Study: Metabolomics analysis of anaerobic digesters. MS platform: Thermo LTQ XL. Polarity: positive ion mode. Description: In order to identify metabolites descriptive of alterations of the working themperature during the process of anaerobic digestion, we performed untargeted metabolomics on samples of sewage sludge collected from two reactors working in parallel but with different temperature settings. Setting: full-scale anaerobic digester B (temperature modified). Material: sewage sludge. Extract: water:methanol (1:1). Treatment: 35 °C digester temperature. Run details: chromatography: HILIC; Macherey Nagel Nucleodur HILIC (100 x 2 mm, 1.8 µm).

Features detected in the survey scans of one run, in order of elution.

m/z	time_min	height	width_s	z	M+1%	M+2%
82.945	11.01	4.9e4	33	-	-	-
453.136	11.01	2.2e4	21	-	-	-
574.936	11.01	1.9e4	13	-	-	-
106.045	11.01	1.9e4	23	-	-	-
187.007	11.01	1.6e4	6	-	-	-
331.081	11.03	4.6e4	11	-	-	-
246.951	11.03	3.2e4	30	-	-	-
451.150	11.03	2.9e4	12	-	-	-
262.897	11.03	2.0e4	31	-	-	-
458.637	11.03	1.6e4	5	-	-	-
165.113	11.04	2.4e4	19	-	-	-
158.996	11.04	1.3e4	11	-	-	-
331.081	11.07	5.0e4	27	-	-	-
576.085	11.07	4.2e4	24	-	-	-
88.075	11.07	4.1e4	10	-	-	-
594.204	11.07	3.5e4	19	-	-	-
330.060	11.08	2.0e4	23	-	-	-
414.077	11.08	1.7e4	52	-	-	-
412.081	11.10	2.3e5	53	-	-	-
180.894	11.10	2.8e4	18	-	-	-
535.085	11.10	1.7e4	19	-	-	-
464.126	11.10	1.6e4	6	-	-	-
194.679	11.10	1.3e4	31	-	-	-
391.103	11.11	3.1e4	6	-	-	-
240.109	11.11	2.4e4	24	-	-	-
106.996	11.11	2.3e4	8	-	-	-
187.069	11.11	2.0e4	15	-	-	-
483.622	11.13	3.8e4	11	-	-	-
374.963	11.13	3.0e4	42	-	-	-
344.167	11.13	2.6e4	13	-	-	-
166.916	11.13	1.3e4	6	-	-	-
308.087	11.14	3.8e4	24	-	-	-
121.974	11.14	3.1e4	12	-	-	-
300.946	11.14	1.9e4	6	-	-	-
390.099	11.16	2.3e5	55	-	-	-
62.981	11.16	3.1e4	9	-	-	-
658.091	11.16	2.7e4	18	-	-	-
453.083	11.16	2.4e4	24	-	-	-
464.625	11.16	1.8e4	10	-	-	-
99.360	11.16	1.7e4	18	-	-	-
288.117	11.16	1.6e4	8	-	-	-
64.023	11.16	1.5e4	10	-	-	-
170.129	11.16	1.5e4	12	-	-	-
332.074	11.17	4.2e4	24	-	-	-
104.977	11.17	3.2e4	5	-	-	-
413.085	11.17	2.8e4	30	-	-	-
353.006	11.17	1.8e4	6	-	-	-
451.150	11.19	3.4e4	9	-	-	-
428.054	11.19	3.1e4	6	-	-	-
494.083	11.20	1.1e5	39	1	17	-
106.971	11.20	4.1e4	8	-	-	-
308.089	11.20	3.1e4	29	-	-	-
311.095	11.20	2.5e4	16	-	-	-
173.788	11.20	2.2e4	46	-	-	-
551.354	11.20	1.7e4	12	-	-	-
388.036	11.20	1.4e4	7	-	-	-
331.077	11.22	2.4e4	6	-	-	-
121.969	11.22	1.8e4	9	-	-	-
479.277	11.23	1.2e4	6	-	-	-
392.095	11.24	2.2e4	18	-	-	-
104.107	11.26	2.2e5	4	-	-	-
164.947	11.26	1.8e4	37	-	-	-
524.624	11.26	1.8e4	9	-	-	-
80.948	11.27	1.4e5	40	-	-	-
82.945	11.27	3.2e4	26	-	-	-
82.026	11.29	6.3e4	10	-	-	-
106.086	11.29	2.6e4	11	-	-	-
510.057	11.29	2.1e4	28	-	-	-
392.095	11.29	1.4e4	25	-	-	-
325.073	11.30	5.9e4	10	-	-	-
450.649	11.30	5.7e4	30	-	-	-
463.624	11.30	4.1e4	16	-	-	-
310.099	11.30	3.3e4	20	-	-	-
597.172	11.30	3.3e4	27	-	-	-
64.008	11.30	2.7e4	28	-	-	-
375.251	11.30	2.2e4	34	-	-	-
471.613	11.30	1.6e4	21	-	-	-
64.021	11.30	1.3e4	21	-	-	-
444.130	11.30	1.1e4	9	-	-	-
289.111	11.30	9.6e3	8	-	-	-
615.184	11.32	3.5e4	17	-	-	-
451.647	11.32	3.4e4	4	-	-	-
105.042	11.33	3.9e5	4	-	-	-
344.984	11.33	8.6e4	63	-	-	-
452.635	11.33	4.7e4	22	-	-	-
371.079	11.33	2.6e4	11	-	-	-
498.254	11.33	2.1e4	7	-	-	-
508.333	11.33	1.1e4	8	-	-	-
453.632	11.33	1.0e4	5	-	-	-
310.092	11.35	1.4e5	82	-	-	-
186.999	11.35	5.9e4	10	-	-	-
308.102	11.35	5.2e4	10	-	-	-
186.990	11.35	4.3e4	7	-	-	-
96.921	11.35	3.7e4	19	-	-	-
366.054	11.35	3.2e4	61	-	-	-
286.107	11.35	2.3e4	17	-	-	-
443.629	11.35	1.7e4	7	-	-	-
268.975	11.35	1.7e4	15	-	-	-
186.975	11.35	1.4e4	9	-	-	-
325.072	11.36	6.2e4	6	-	-	-
105.042	11.38	3.7e5	10	-	-	-
346.051	11.38	7.6e4	60	-	-	-
464.624	11.38	1.4e4	9	-	-	-
459.137	11.38	1.3e4	6	-	-	-
309.099	11.39	2.6e5	82	-	-	-
325.050	11.39	5.5e4	30	-	-	-
463.302	11.39	3.9e4	29	-	-	-
580.255	11.39	2.7e4	10	-	-	-
539.254	11.39	2.1e4	10	-	-	-
479.277	11.39	1.9e4	4	-	-	-
164.029	11.39	1.1e4	5	-	-	-
262.981	11.40	1.0e5	68	-	-	-
104.976	11.40	3.4e4	23	-	-	-
178.125	11.40	3.1e4	7	-	-	-
107.966	11.40	1.3e4	7	-	-	-
201.026	11.40	1.0e4	6	-	-	-
82.026	11.42	4.5e4	24	-	-	-
121.974	11.42	1.4e4	12	-	-	-
106.971	11.43	2.3e4	7	-	-	-
284.972	11.45	3.6e5	52	-	-	-
366.975	11.45	1.2e5	65	-	-	-
428.054	11.45	3.1e4	33	-	-	-
121.969	11.45	2.0e4	11	-	-	-
460.621	11.45	1.7e4	18	-	-	-
269.100	11.45	1.2e4	14	-	-	-
325.073	11.46	6.7e4	12	-	-	-
260.928	11.46	3.1e4	29	-	-	-
595.197	11.46	2.9e4	44	-	-	-
458.636	11.46	2.1e4	9	-	-	-
464.128	11.46	1.8e4	16	-	-	-
368.051	11.46	1.8e4	13	-	-	-
453.633	11.46	1.6e4	6	-	-	-
609.175	11.48	5.4e4	15	1	23	-
204.967	11.48	3.1e4	35	-	-	-
570.337	11.48	2.1e4	9	-	-	-
118.086	11.48	1.8e4	25	-	-	-
158.912	11.48	1.3e4	13	-	-	-
594.204	11.49	3.5e4	25	-	-	-
285.975	11.49	2.8e4	28	-	-	-
203.972	11.49	2.5e4	23	-	-	-
156.042	11.49	2.3e4	17	-	-	-
435.250	11.49	1.3e4	42	-	-	-
77.071	11.49	1.3e4	21	-	-	-
330.059	11.49	1.2e4	6	-	-	-
60.044	11.51	4.1e5	21	-	-	-
286.970	11.51	3.4e4	29	-	-	-
382.949	11.51	2.0e4	33	-	-	-
451.646	11.51	1.6e4	5	-	-	-
188.999	11.51	1.5e4	16	-	-	-
106.996	11.51	1.4e4	17	-	-	-
105.042	11.54	2.4e5	22	-	-	-
326.066	11.54	5.3e4	29	-	-	-
268.097	11.54	3.0e4	19	-	-	-
331.080	11.54	2.5e4	10	-	-	-
308.933	11.54	1.2e4	19	-	-	-
222.152	11.54	1.1e4	18	-	-	-
106.086	11.54	1.0e4	4	-	-	-
287.117	11.55	1.9e5	32	-	-	-
136.940	11.55	1.7e5	11	-	-	-
442.961	11.55	1.3e4	4	-	-	-
165.109	11.57	3.2e4	23	-	-	-
78.955	11.58	2.3e4	29	-	-	-
164.106	11.58	1.3e4	4	-	-	-
151.096	11.58	9.4e3	7	-	-	-
347.054	11.58	9.0e3	11	-	-	-
308.111	11.59	1.2e4	5	-	-	-
153.063	11.59	1.0e4	9	-	-	-
194.117	11.59	1.0e4	7	-	-	-
130.159	11.61	2.6e4	6	-	-	-
242.961	11.61	2.3e4	26	-	-	-
105.007	11.61	1.4e4	14	-	-	-
165.015	11.61	1.2e4	8	-	-	-
286.102	11.61	1.1e4	5	-	-	-
136.940	11.62	2.2e5	4	-	-	-
308.103	11.62	4.4e4	10	-	-	-
331.074	11.62	1.2e4	5	-	-	-
122.945	11.62	1.0e4	4	-	-	-
187.002	11.62	9.1e3	10	-	-	-
406.072	11.64	3.9e4	59	-	-	-
170.128	11.64	1.5e4	6	-	-	-
391.102	11.64	1.3e4	14	-	-	-
65.012	11.65	1.9e4	10	-	-	-
178.924	11.65	1.5e4	19	-	-	-
413.085	11.65	1.4e4	11	-	-	-
101.070	11.67	2.1e4	19	-	-	-
331.081	11.68	2.4e4	23	-	-	-
180.987	11.71	5.3e4	8	-	-	-
308.090	11.71	2.4e4	5	-	-	-
82.945	11.71	2.1e4	24	-	-	-
198.185	11.73	2.2e4	7	-	-	-
300.946	11.74	5.2e4	38	-	-	-
104.988	11.74	2.9e4	4	-	-	-
148.060	11.74	2.0e4	18	-	-	-
121.974	11.74	1.1e4	7	-	-	-
464.306	11.76	9.2e3	9	-	-	-
122.964	11.79	7.1e4	52	-	-	-
324.062	11.79	2.0e4	11	-	-	-
391.284	11.79	1.7e4	14	-	-	-
458.346	11.79	1.3e4	11	-	-	-
391.225	11.79	1.1e4	7	-	-	-
